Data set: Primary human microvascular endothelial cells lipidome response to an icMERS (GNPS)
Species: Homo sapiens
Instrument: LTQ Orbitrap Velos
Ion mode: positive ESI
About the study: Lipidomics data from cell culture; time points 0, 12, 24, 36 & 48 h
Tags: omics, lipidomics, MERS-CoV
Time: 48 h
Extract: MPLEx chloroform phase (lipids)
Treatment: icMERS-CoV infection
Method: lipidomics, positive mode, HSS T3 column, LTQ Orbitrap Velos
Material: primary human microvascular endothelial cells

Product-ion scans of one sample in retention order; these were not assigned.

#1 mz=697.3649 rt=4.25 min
<pre>
305.3449 ... 8
323.3280 ... 35
339.9849 ... 12
678.7568 ... 4
680.3700 ... 100
681.0402 ... 4
688.4821 ... 7
689.3342 ... 5
</pre>

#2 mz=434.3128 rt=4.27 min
<pre>
376.2903 ... 100
377.2795 ... 6
417.2691 ... 11
424.1307 ... 4
426.4790 ... 32
427.4098 ... 5
</pre>

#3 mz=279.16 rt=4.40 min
<pre>
149.0421 ... 22
205.0776 ... 100
221.1529 ... 9
233.2534 ... 4
243.1915 ... 4
261.1604 ... 34
262.1769 ... 3
</pre>

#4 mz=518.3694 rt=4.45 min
<pre>
142.1591 ... 56
143.1179 ... 100
143.1624 ... 21
</pre>

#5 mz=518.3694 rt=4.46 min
<pre>
142.1391 ... 24
143.0622 ... 100
501.2764 ... 12
509.8591 ... 5
</pre>

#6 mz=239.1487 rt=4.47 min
<pre>
89.1205 ... 28
123.1193 ... 8
133.0337 ... 100
140.1588 ... 9
151.1380 ... 9
177.1508 ... 36
179.0899 ... 9
181.0917 ... 11
193.0580 ... 10
195.0331 ... 10
203.1659 ... 7
211.0171 ... 6
221.1452 ... 68
222.1766 ... 10
</pre>

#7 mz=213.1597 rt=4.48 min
<pre>
98.0977 ... 4
99.1275 ... 4
138.1027 ... 100
139.0633 ... 5
140.1828 ... 9
153.1223 ... 28
155.1861 ... 8
156.1271 ... 3
167.1268 ... 4
177.1650 ... 4
185.1686 ... 9
195.1107 ... 42
196.1820 ... 6
</pre>

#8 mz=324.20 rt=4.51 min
<pre>
152.1738 ... 22
193.1523 ... 25
239.1910 ... 23
240.1505 ... 42
251.1670 ... 16
253.2313 ... 13
255.0894 ... 40
266.3361 ... 14
267.2191 ... 24
289.2113 ... 34
293.1998 ... 10
306.1313 ... 100
307.2327 ... 31
316.2770 ... 18
</pre>

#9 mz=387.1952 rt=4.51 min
<pre>
105.0697 ... 100
171.1493 ... 4
181.0836 ... 5
183.0629 ... 11
195.0993 ... 8
255.1205 ... 15
313.1622 ... 6
331.1306 ... 15
387.1996 ... 43
</pre>

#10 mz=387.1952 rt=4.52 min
<pre>
105.0557 ... 100
127.0372 ... 15
171.1660 ... 22
181.0477 ... 8
183.0566 ... 16
195.0825 ... 21
255.0891 ... 40
263.1296 ... 13
265.0675 ... 8
281.0396 ... 43
313.1546 ... 22
327.2242 ... 10
331.1465 ... 63
369.2237 ... 9
</pre>

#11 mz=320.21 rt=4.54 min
<pre>
97.1076 ... 12
113.0109 ... 20
123.1171 ... 13
126.9978 ... 13
139.0556 ... 9
157.1476 ... 6
167.0605 ... 6
185.1048 ... 21
227.0716 ... 12
235.1011 ... 8
245.1318 ... 16
285.2308 ... 43
302.2094 ... 37
303.1652 ... 100
</pre>

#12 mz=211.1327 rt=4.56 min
<pre>
107.0853 ... 6
109.0645 ... 6
109.1010 ... 6
119.0852 ... 6
123.0803 ... 12
123.1167 ... 9
137.0962 ... 8
147.1169 ... 29
151.1117 ... 100
153.0911 ... 9
165.1273 ... 17
175.1117 ... 16
193.1223 ... 49
211.1321 ... 67
</pre>

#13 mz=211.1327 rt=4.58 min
<pre>
109.1281 ... 4
137.1535 ... 4
147.1393 ... 36
151.0921 ... 12
153.0970 ... 7
165.2063 ... 10
169.1198 ... 8
175.1234 ... 13
193.1346 ... 100
</pre>

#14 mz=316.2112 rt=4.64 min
<pre>
100.1118 ... 6
102.0911 ... 80
115.0389 ... 5
123.1168 ... 27
128.1071 ... 5
159.0653 ... 5
176.0918 ... 17
184.1695 ... 4
216.1232 ... 52
316.2119 ... 100
</pre>

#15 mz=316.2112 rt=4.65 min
<pre>
100.1179 ... 23
102.0826 ... 100
123.0588 ... 17
176.0755 ... 11
184.1285 ... 18
216.1048 ... 75
217.0825 ... 6
253.2118 ... 6
255.1538 ... 7
260.1632 ... 8
270.1969 ... 4
281.1752 ... 8
298.2512 ... 18
299.1306 ... 29
</pre>

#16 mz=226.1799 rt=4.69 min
<pre>
95.0853 ... 5
97.1009 ... 4
107.0854 ... 5
111.0804 ... 3
121.1011 ... 5
163.1481 ... 28
173.1325 ... 8
180.1747 ... 46
181.1586 ... 15
190.1592 ... 3
198.1853 ... 19
208.1696 ... 51
209.1536 ... 6
226.1803 ... 100
</pre>

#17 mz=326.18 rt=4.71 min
<pre>
89.0301 ... 4
133.0672 ... 18
177.0853 ... 6
221.1132 ... 33
255.1291 ... 11
256.1284 ... 4
309.1629 ... 100
</pre>

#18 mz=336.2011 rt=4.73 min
<pre>
115.1440 ... 30
123.0618 ... 34
157.1073 ... 9
169.0976 ... 9
201.1476 ... 19
243.0066 ... 10
251.2020 ... 17
252.2030 ... 16
261.2304 ... 9
291.2891 ... 10
301.1729 ... 26
308.2658 ... 12
318.2654 ... 100
319.2091 ... 69
</pre>

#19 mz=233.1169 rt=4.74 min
<pre>
121.0283 ... 3
149.0598 ... 77
205.1225 ... 100
233.1174 ... 46
</pre>

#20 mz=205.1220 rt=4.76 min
<pre>
123.1250 ... 5
149.1664 ... 62
159.1494 ... 22
163.1066 ... 37
187.1042 ... 100
188.0124 ... 10
</pre>

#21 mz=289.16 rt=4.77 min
<pre>
149.0666 ... 11
169.1956 ... 5
203.1423 ... 6
213.1642 ... 5
215.1234 ... 13
229.1814 ... 11
231.1850 ... 8
233.1313 ... 8
243.2386 ... 13
247.2302 ... 7
254.2992 ... 7
261.2669 ... 8
271.2272 ... 100
272.1926 ... 40
</pre>

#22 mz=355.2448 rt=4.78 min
<pre>
165.1201 ... 6
195.0708 ... 54
209.1433 ... 4
241.1573 ... 100
277.1328 ... 14
285.1072 ... 79
309.1701 ... 5
337.2126 ... 6
</pre>

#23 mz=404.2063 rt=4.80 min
<pre>
123.1197 ... 7
137.1114 ... 4
188.1732 ... 7
197.0989 ... 4
255.2358 ... 4
256.1479 ... 10
271.3102 ... 5
330.2058 ... 14
341.1962 ... 5
359.3306 ... 15
369.2843 ... 5
376.3824 ... 5
386.3148 ... 19
387.2471 ... 100
</pre>

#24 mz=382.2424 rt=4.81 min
<pre>
123.0778 ... 10
140.1416 ... 100
141.1790 ... 9
308.3058 ... 15
322.3101 ... 14
324.1946 ... 8
336.2805 ... 9
337.2760 ... 10
346.2941 ... 8
347.2751 ... 9
350.2986 ... 12
351.3303 ... 8
364.2740 ... 91
365.2339 ... 38
</pre>

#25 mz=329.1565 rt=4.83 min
<pre>
123.0320 ... 16
137.0211 ... 30
138.0646 ... 6
181.0964 ... 20
183.0426 ... 24
195.0546 ... 26
197.0574 ... 35
237.1311 ... 5
239.1545 ... 7
251.1088 ... 10
252.9948 ... 15
255.1060 ... 100
269.0132 ... 8
311.1864 ... 23
</pre>

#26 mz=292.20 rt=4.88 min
<pre>
97.1300 ... 5
131.1292 ... 15
169.0497 ... 14
209.1058 ... 39
210.1857 ... 14
218.2518 ... 5
221.2284 ... 13
222.1604 ... 6
229.1010 ... 6
233.2566 ... 5
246.2505 ... 5
257.1730 ... 11
274.1783 ... 48
275.1266 ... 100
</pre>

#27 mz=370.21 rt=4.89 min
<pre>
89.0109 ... 6
133.0710 ... 9
177.0727 ... 18
221.1024 ... 4
265.1084 ... 21
352.2282 ... 15
353.1779 ... 100
</pre>

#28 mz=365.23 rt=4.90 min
<pre>
231.2656 ... 9
249.2479 ... 11
277.2428 ... 12
291.2326 ... 12
293.2322 ... 9
295.1986 ... 11
305.2713 ... 22
307.2530 ... 24
319.3969 ... 22
320.2424 ... 66
329.3522 ... 7
333.1934 ... 7
347.3467 ... 100
348.3801 ... 37
</pre>

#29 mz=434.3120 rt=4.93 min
<pre>
272.1126 ... 6
294.0185 ... 13
329.2339 ... 8
337.6936 ... 8
359.7983 ... 10
371.3167 ... 6
376.2757 ... 100
381.8078 ... 20
389.2345 ... 18
399.2740 ... 11
404.0654 ... 18
416.4508 ... 31
417.3253 ... 20
425.8022 ... 39
</pre>

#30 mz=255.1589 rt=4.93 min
<pre>
109.1011 ... 5
123.1168 ... 6
137.0962 ... 5
138.1277 ... 4
139.0755 ... 5
149.1327 ... 4
151.1484 ... 5
181.0841 ... 3
182.1541 ... 4
191.1431 ... 5
193.1587 ... 6
195.1380 ... 100
237.1488 ... 4
</pre>

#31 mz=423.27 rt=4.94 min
<pre>
377.2626 ... 20
378.2653 ... 100
</pre>

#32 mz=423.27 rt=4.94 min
<pre>
347.2581 ... 3
363.1910 ... 4
365.2618 ... 4
377.3173 ... 43
378.2822 ... 100
405.2398 ... 15
</pre>

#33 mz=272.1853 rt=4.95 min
<pre>
140.1700 ... 3
254.1672 ... 14
255.1376 ... 100
</pre>

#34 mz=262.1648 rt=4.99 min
<pre>
95.1309 ... 16
97.1131 ... 23
99.0720 ... 18
111.1257 ... 12
127.0750 ... 24
149.1586 ... 12
185.2240 ... 16
204.1841 ... 15
216.2697 ... 11
217.1246 ... 55
227.0259 ... 83
230.1624 ... 17
244.1652 ... 78
245.1678 ... 100
</pre>

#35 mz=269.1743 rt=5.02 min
<pre>
95.0853 ... 25
109.1011 ... 48
123.1169 ... 53
135.0805 ... 23
139.0755 ... 28
153.0912 ... 43
163.1482 ... 54
165.0911 ... 36
165.1639 ... 85
181.0858 ... 37
205.1588 ... 42
209.1537 ... 100
233.1537 ... 43
251.1643 ... 58
</pre>

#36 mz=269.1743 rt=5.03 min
<pre>
123.0751 ... 7
140.1097 ... 4
165.0870 ... 4
167.1365 ... 3
169.0418 ... 3
181.0842 ... 6
189.1632 ... 5
195.0893 ... 5
205.1523 ... 11
207.1420 ... 5
209.1423 ... 10
223.1591 ... 13
233.1420 ... 28
251.1419 ... 100
</pre>

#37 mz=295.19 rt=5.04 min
<pre>
123.0566 ... 33
135.1042 ... 15
137.0962 ... 25
139.1497 ... 12
149.1455 ... 14
157.1550 ... 16
159.1072 ... 33
177.2062 ... 23
179.1229 ... 25
221.2518 ... 15
237.1144 ... 17
259.2702 ... 12
277.1713 ... 100
278.1665 ... 18
</pre>

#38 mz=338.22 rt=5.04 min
<pre>
178.1250 ... 24
184.1689 ... 31
189.0531 ... 23
195.0913 ... 20
226.1312 ... 32
268.1496 ... 46
280.1573 ... 32
306.2034 ... 100
320.1896 ... 33
320.2178 ... 41
320.2589 ... 23
334.7902 ... 23
</pre>

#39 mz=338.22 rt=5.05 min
<pre>
115.1037 ... 9
206.1371 ... 7
210.1949 ... 7
226.2199 ... 8
268.1563 ... 10
278.1466 ... 10
280.2837 ... 13
282.2406 ... 8
293.2321 ... 14
302.2332 ... 12
303.3652 ... 10
306.1994 ... 19
320.2464 ... 100
321.2817 ... 53
</pre>

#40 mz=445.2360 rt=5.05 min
<pre>
123.0416 ... 23
137.0574 ... 20
139.0732 ... 18
181.0836 ... 81
183.0629 ... 35
195.0992 ... 100
237.1459 ... 34
239.1256 ... 44
253.1409 ... 79
297.1673 ... 18
311.1827 ... 17
313.1621 ... 65
371.2047 ... 50
445.2401 ... 64
</pre>

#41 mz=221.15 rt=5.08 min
<pre>
99.0737 ... 68
102.0702 ... 6
113.1423 ... 6
123.1054 ... 11
151.1095 ... 8
161.1788 ... 20
163.0908 ... 22
165.0600 ... 43
171.1813 ... 7
175.1375 ... 17
177.1154 ... 8
179.2247 ... 14
193.1640 ... 15
203.1143 ... 100
</pre>

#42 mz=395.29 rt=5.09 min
<pre>
140.1432 ... 5
309.2026 ... 4
310.2051 ... 5
311.2065 ... 8
350.2093 ... 4
377.2538 ... 7
378.2656 ... 100
395.2863 ... 26
</pre>

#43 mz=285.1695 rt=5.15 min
<pre>
123.1513 ... 6
138.1159 ... 4
167.1467 ... 8
183.1964 ... 6
197.1234 ... 10
211.1769 ... 5
221.1899 ... 9
225.1874 ... 9
227.1289 ... 5
239.1949 ... 47
249.2389 ... 10
253.1078 ... 8
267.1945 ... 100
268.1812 ... 10
</pre>

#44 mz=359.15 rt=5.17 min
<pre>
91.0539 ... 46
105.0334 ... 3
302.1862 ... 100
303.1895 ... 49
</pre>

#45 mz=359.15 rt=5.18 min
<pre>
91.0605 ... 23
97.0456 ... 8
109.0493 ... 5
127.0004 ... 26
145.0013 ... 15
231.0467 ... 5
249.1135 ... 30
251.1010 ... 80
267.0932 ... 40
271.0538 ... 8
302.2101 ... 100
303.1927 ... 90
341.1664 ... 38
343.2752 ... 4
</pre>

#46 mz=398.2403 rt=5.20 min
<pre>
224.1833 ... 11
284.2176 ... 10
297.3293 ... 23
311.3192 ... 14
324.3798 ... 13
338.3227 ... 12
351.2531 ... 23
352.2925 ... 13
353.3560 ... 10
362.3621 ... 23
363.4062 ... 22
366.3259 ... 17
380.2219 ... 100
381.2927 ... 64
</pre>

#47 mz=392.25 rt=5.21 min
<pre>
308.1968 ... 100
374.2439 ... 51
392.2542 ... 51
</pre>

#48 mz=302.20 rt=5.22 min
<pre>
218.1334 ... 5
228.1933 ... 5
267.1311 ... 7
275.1771 ... 100
284.2636 ... 6
285.1503 ... 15
</pre>

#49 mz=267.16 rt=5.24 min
<pre>
121.0782 ... 11
123.0954 ... 21
127.1448 ... 7
139.0680 ... 7
169.0786 ... 16
193.0879 ... 8
197.1383 ... 5
203.1688 ... 6
207.1943 ... 9
209.1344 ... 25
221.1285 ... 13
225.2495 ... 6
231.1806 ... 17
249.1418 ... 100
</pre>

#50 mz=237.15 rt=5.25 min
<pre>
109.1178 ... 5
115.0831 ... 10
121.1193 ... 6
123.1322 ... 5
137.1700 ... 3
167.0951 ... 15
177.2152 ... 7
179.1125 ... 29
191.1720 ... 8
193.1223 ... 4
195.1421 ... 7
201.1754 ... 7
209.2328 ... 7
219.1329 ... 100
</pre>

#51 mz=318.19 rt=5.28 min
<pre>
99.1070 ... 13
109.1390 ... 8
111.1158 ... 8
113.0576 ... 26
123.1036 ... 13
125.0618 ... 9
127.1031 ... 11
157.0745 ... 11
171.1086 ... 10
183.1007 ... 10
255.1630 ... 16
283.0734 ... 46
300.1505 ... 41
301.1615 ... 100
</pre>

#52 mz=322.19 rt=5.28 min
<pre>
151.0725 ... 12
156.1377 ... 7
220.1083 ... 38
221.1512 ... 31
222.1555 ... 10
224.9948 ... 5
238.1191 ... 11
238.1670 ... 5
251.1614 ... 100
252.1652 ... 41
277.1912 ... 65
304.1652 ... 31
304.2282 ... 10
305.1753 ... 11
</pre>

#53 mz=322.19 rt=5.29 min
<pre>
113.1294 ... 7
220.1211 ... 16
221.0983 ... 20
222.1348 ... 9
251.1956 ... 62
252.1276 ... 37
264.2012 ... 15
277.1608 ... 61
286.3433 ... 15
287.1630 ... 88
290.2209 ... 7
291.2644 ... 9
304.2312 ... 100
305.1447 ... 58
</pre>

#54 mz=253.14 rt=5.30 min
<pre>
115.1420 ... 4
123.0885 ... 11
140.1519 ... 4
175.1791 ... 5
177.1649 ... 4
179.1361 ... 4
183.1172 ... 7
193.1374 ... 10
195.1015 ... 20
207.1558 ... 8
211.1815 ... 4
217.1573 ... 11
221.1626 ... 4
235.1531 ... 100
</pre>

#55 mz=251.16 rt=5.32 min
<pre>
123.0763 ... 46
151.0924 ... 5
175.0702 ... 9
177.1627 ... 5
187.2298 ... 10
191.2103 ... 16
193.1133 ... 12
195.1792 ... 7
205.1623 ... 13
207.2058 ... 6
209.2235 ... 21
215.1389 ... 19
223.2408 ... 6
233.1530 ... 100
</pre>

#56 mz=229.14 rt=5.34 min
<pre>
70.0571 ... 10
96.0733 ... 91
102.1001 ... 7
155.1305 ... 5
156.0922 ... 58
169.1408 ... 100
171.1432 ... 6
173.2033 ... 7
183.1577 ... 33
193.2170 ... 18
194.1960 ... 5
201.1081 ... 11
211.0900 ... 77
212.1759 ... 14
</pre>

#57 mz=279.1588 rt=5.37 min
<pre>
121.1012 ... 7
123.0805 ... 11
137.0962 ... 14
149.0234 ... 100
149.0598 ... 25
163.1119 ... 7
179.0679 ... 12
221.1151 ... 11
221.1537 ... 8
233.1527 ... 8
243.1387 ... 7
261.1484 ... 16
261.1847 ... 11
279.1573 ... 55
</pre>

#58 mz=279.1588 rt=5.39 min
<pre>
123.0806 ... 4
149.0225 ... 24
203.1670 ... 5
204.9949 ... 100
219.1743 ... 5
221.1149 ... 12
233.1541 ... 4
243.2724 ... 7
261.1521 ... 43
</pre>

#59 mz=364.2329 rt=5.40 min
<pre>
97.0646 ... 14
99.0436 ... 12
101.0594 ... 10
113.0595 ... 28
123.0814 ... 15
140.1434 ... 98
149.0605 ... 9
150.8839 ... 7
280.1648 ... 26
292.1959 ... 11
304.2314 ... 10
308.1957 ... 26
317.2005 ... 8
346.2484 ... 100
</pre>

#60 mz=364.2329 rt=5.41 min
<pre>
113.1270 ... 11
123.0697 ... 9
140.1672 ... 8
280.2146 ... 7
290.2321 ... 17
292.1837 ... 7
304.3405 ... 11
306.3041 ... 6
308.3212 ... 7
318.2779 ... 8
319.3123 ... 5
329.3550 ... 7
346.3124 ... 100
347.2558 ... 28
</pre>
